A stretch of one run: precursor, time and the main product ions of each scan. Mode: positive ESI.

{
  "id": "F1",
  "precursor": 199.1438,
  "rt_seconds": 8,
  "peaks": [[54.9857,5.4],[54.9958,5.0],[60.0460,5.2],[80.9603,3.0],[97.9929,5.0],[98.9578,11.7],[98.9695,78.9],[113.9752,10.8],[116.9412,20.0],[129.0974,5.7],[138.9635,12.5],[139.0008,4.0],[139.9947,9.3],[157.0885,13.3],[157.1315,8.4],[157.9648,100.0],[157.9978,8.8],[158.0076,23.2]]
}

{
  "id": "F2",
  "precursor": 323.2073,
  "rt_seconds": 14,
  "peaks": [[84.0852,10.8],[98.9760,16.7],[104.9920,31.1],[130.9299,9.4],[143.1173,8.5],[159.0341,19.3],[197.1201,18.0],[222.1258,33.5],[222.1643,10.6],[236.1351,8.8],[239.1436,13.2],[240.1592,25.4],[256.9608,12.6],[262.9295,13.9],[262.9821,100.0],[278.9151,9.5],[281.1937,12.0],[323.2090,73.7]]
}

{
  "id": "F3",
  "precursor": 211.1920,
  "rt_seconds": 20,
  "peaks": [[81.0657,3.5],[88.0735,30.4],[88.1093,100.0],[110.0196,3.0],[121.0314,3.2],[126.0622,5.4],[127.0496,10.9],[127.0649,4.4],[139.0415,1.1],[149.0486,11.8],[167.1158,1.3],[169.0618,5.0],[169.0942,17.6],[169.1080,12.6],[193.0428,6.7],[193.0614,2.7]]
}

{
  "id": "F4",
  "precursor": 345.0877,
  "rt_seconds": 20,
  "peaks": [[93.0164,2.0],[98.9859,7.5],[152.0704,5.5],[174.9915,3.6],[181.9978,3.1],[183.9940,10.2],[185.9930,2.3],[216.0282,3.6],[237.0001,2.1],[251.9975,2.3],[255.0847,2.4],[255.0974,2.9],[256.1045,2.2],[301.0969,3.7],[328.0144,8.9],[328.0810,41.1],[328.2084,4.2],[345.0871,100.0]]
}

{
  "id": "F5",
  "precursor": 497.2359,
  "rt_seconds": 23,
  "peaks": [[136.9408,80.3],[202.9651,2.1],[218.9435,49.0],[234.9191,32.1],[260.9309,1.6],[261.0879,2.6],[300.9462,27.0],[316.9210,85.9],[332.8969,14.6],[332.9597,2.5],[398.9217,28.3],[399.0131,2.0],[399.0516,1.8],[399.1682,1.6],[414.8960,7.7],[436.9515,1.7],[437.0007,45.1],[497.2365,100.0]]
}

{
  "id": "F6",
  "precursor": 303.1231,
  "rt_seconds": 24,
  "peaks": [[94.9320,5.0],[122.9254,3.0],[136.9412,25.2],[138.9384,80.8],[159.0433,27.1],[160.8951,2.8],[177.0580,2.8],[195.0642,10.8],[202.9688,3.1],[204.9266,3.0],[207.0651,90.0],[218.9480,7.9],[220.9059,3.7],[220.9409,33.0],[258.9384,4.2],[275.1255,15.8],[285.1126,3.5],[303.1208,100.0]]
}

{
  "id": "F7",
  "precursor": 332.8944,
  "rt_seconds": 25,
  "peaks": [[136.9394,100.0],[176.8711,1.2],[234.9172,85.5],[273.0936,1.4],[274.9288,1.1],[332.8926,32.6]]
}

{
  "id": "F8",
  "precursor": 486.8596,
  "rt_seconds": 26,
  "peaks": [[100.1160,2.7],[136.9425,15.6],[234.9163,39.0],[387.1875,14.3],[388.8751,7.2],[486.8611,100.0]]
}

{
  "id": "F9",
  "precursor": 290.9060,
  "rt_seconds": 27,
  "peaks": [[96.9268,4.9],[290.9029,100.0]]
}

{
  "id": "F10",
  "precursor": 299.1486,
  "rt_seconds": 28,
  "peaks": [[107.0857,19.9],[111.0443,35.6],[129.0544,32.8],[130.9388,57.2],[133.0665,18.5],[135.0809,100.0],[136.0855,39.9],[147.0641,33.1],[165.0718,28.6],[186.9984,43.3],[196.1061,18.0],[225.1013,47.5],[226.1075,19.3],[254.0543,66.5],[257.1445,20.6],[264.1342,20.9],[271.1418,63.5],[282.1375,43.2]]
}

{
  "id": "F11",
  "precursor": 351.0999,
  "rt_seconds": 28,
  "peaks": [[114.8935,2.7],[252.9156,4.0],[269.0367,2.7],[269.1279,19.5],[269.1444,8.2],[297.9070,5.8],[351.1001,100.0]]
}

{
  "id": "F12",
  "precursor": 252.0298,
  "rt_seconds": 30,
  "peaks": [[150.0259,8.9],[151.0055,13.4],[151.0150,6.7],[152.0156,16.8],[168.1129,9.4],[204.0633,37.9],[210.1201,5.3],[210.1580,2.6],[234.0223,85.6],[235.0332,8.4],[235.1674,22.4],[252.0277,100.0]]
}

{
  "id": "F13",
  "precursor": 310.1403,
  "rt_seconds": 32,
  "peaks": [[85.0262,2.5],[88.1108,2.6],[125.0295,9.1],[135.0811,1.6],[237.1155,14.7],[250.1727,33.4],[265.1435,4.4],[265.1803,8.9],[293.1469,4.7],[293.1763,11.3],[293.1958,7.0],[293.2213,7.0],[310.1379,100.0]]
}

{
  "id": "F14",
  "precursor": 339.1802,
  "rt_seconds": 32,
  "peaks": [[69.0345,15.1],[98.9749,30.7],[100.1093,29.1],[111.0461,11.5],[135.0808,19.0],[158.9946,45.2],[196.9147,15.3],[207.0641,15.7],[208.0681,79.3],[219.0172,53.8],[220.9160,16.2],[256.9652,90.3],[276.1326,12.1],[278.9514,51.6],[279.0898,18.2],[286.1104,18.4],[304.1274,100.0],[322.1438,26.1]]
}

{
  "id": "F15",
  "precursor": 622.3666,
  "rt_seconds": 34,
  "peaks": [[105.0762,4.1],[137.0229,2.2],[203.1410,1.0],[219.1738,100.0],[234.1764,4.3],[236.1296,5.1],[236.1706,7.2],[387.1784,19.7],[388.2332,4.6],[388.2694,3.7],[404.2104,6.4],[426.1319,2.9],[430.2733,2.9],[622.3589,39.3]]
}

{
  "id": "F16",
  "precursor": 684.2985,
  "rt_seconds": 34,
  "peaks": [[119.0858,7.2],[154.0669,16.3],[154.0827,5.4],[221.0744,6.5],[298.1285,39.6],[298.2339,7.5],[299.1388,15.1],[299.1596,3.8],[341.0312,20.2],[425.1200,9.0],[426.1261,4.5],[429.0876,13.6],[438.2115,4.6],[585.2809,44.9],[624.2299,16.4],[684.3062,100.0]]
}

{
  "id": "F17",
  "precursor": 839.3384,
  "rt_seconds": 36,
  "peaks": [[425.1361,22.1],[453.1668,100.0],[839.3354,13.7]]
}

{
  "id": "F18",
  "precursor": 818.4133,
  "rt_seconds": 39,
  "peaks": [[119.0860,9.1],[135.0808,2.9],[267.1248,1.5],[281.1376,5.6],[295.1177,1.3],[387.1795,12.7],[397.1998,1.2],[404.2070,7.1],[415.2102,100.0],[432.2378,45.5],[453.1743,1.9],[454.1693,1.2],[818.4117,21.5]]
}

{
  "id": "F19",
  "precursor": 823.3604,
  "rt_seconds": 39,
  "peaks": [[409.1621,10.1],[409.2173,2.1],[415.2144,2.3],[437.1928,100.0],[438.2035,1.7],[453.1648,3.4],[823.3639,25.8]]
}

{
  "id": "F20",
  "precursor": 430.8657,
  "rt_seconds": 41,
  "peaks": [[119.0862,35.9],[133.0672,36.5],[135.0832,3.9],[279.1194,54.6],[281.1403,17.0],[297.1321,81.7],[413.1960,48.2],[414.1822,27.6],[415.2106,100.0]]
}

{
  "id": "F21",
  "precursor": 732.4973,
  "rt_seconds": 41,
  "peaks": [[119.0870,1.5],[219.1773,2.8],[301.1654,1.9],[316.2925,4.3],[317.2785,2.4],[318.1951,1.9],[318.2991,100.0],[327.2063,1.9],[415.2052,7.4],[415.2442,1.6],[432.2442,5.6],[437.1821,1.1],[438.1940,12.8],[453.1685,4.0],[454.1786,1.7]]
}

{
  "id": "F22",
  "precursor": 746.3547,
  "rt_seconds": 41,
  "peaks": [[119.0869,17.6],[135.0823,5.0],[149.0602,2.7],[281.1440,7.6],[295.1223,2.8],[315.1227,2.7],[331.1331,1.2],[332.1421,3.1],[332.1538,4.3],[332.2127,5.1],[397.1917,4.3],[413.8993,1.3],[415.2140,100.0],[432.2016,1.3],[432.2402,45.6],[453.1505,1.4],[686.1686,2.2],[746.3605,6.7]]
}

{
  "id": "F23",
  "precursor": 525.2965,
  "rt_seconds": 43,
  "peaks": [[111.0944,64.4],[465.2869,3.4],[489.3524,3.5],[490.3629,5.2],[525.2910,100.0]]
}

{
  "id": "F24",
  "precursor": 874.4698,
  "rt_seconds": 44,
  "peaks": [[119.0863,6.9],[135.0822,1.6],[281.1402,3.0],[295.1185,1.1],[397.2036,1.2],[415.2115,56.0],[432.2368,3.6],[443.2060,18.0],[459.1774,1.6],[460.1676,1.7],[460.2694,100.0],[874.4590,10.1]]
}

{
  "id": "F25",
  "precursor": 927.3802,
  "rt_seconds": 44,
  "peaks": [[379.1067,1.7],[453.1578,16.1],[513.1772,100.0],[867.3607,36.8],[927.3788,44.3]]
}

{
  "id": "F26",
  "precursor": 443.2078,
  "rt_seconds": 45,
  "peaks": [[119.0877,42.7],[285.1612,3.1],[339.0052,10.2],[443.2112,100.0]]
}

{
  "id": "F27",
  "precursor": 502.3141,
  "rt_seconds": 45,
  "peaks": [[70.0682,2.4],[88.0778,86.0],[88.1141,66.3],[119.0873,39.7],[133.0656,2.0],[135.0809,12.1],[281.1378,10.6],[295.1165,2.5],[397.2020,3.3],[415.2118,100.0]]
}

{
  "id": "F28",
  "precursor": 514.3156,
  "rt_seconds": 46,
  "peaks": [[55.0582,2.1],[83.0879,6.6],[100.1141,66.7],[107.0873,0.9],[119.0870,31.2],[133.0657,1.4],[135.0813,7.9],[147.0661,0.8],[281.1381,6.9],[295.1176,1.5],[397.2004,1.5],[415.2119,59.9],[454.1631,1.9],[512.6804,1.5],[514.3146,100.0]]
}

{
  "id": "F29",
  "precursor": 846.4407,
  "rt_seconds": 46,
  "peaks": [[119.0871,9.9],[135.0816,2.8],[281.1392,8.1],[295.1186,1.8],[397.2021,2.0],[415.2119,100.0],[432.2390,22.4],[846.4414,11.1]]
}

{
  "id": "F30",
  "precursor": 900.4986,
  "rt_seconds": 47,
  "peaks": [[100.1135,3.5],[387.2046,2.7],[415.2119,7.6],[437.1992,1.8],[453.1822,2.7],[454.1739,1.0],[485.1505,2.0],[485.1766,1.8],[485.3241,3.0],[486.1683,2.0],[486.2975,100.0],[514.3142,51.8],[840.3284,2.5],[900.4984,10.8]]
}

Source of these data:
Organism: Homo sapiens
Clinical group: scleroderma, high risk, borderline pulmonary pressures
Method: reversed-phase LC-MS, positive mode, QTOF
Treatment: peak exercise
Material: plasma
Project: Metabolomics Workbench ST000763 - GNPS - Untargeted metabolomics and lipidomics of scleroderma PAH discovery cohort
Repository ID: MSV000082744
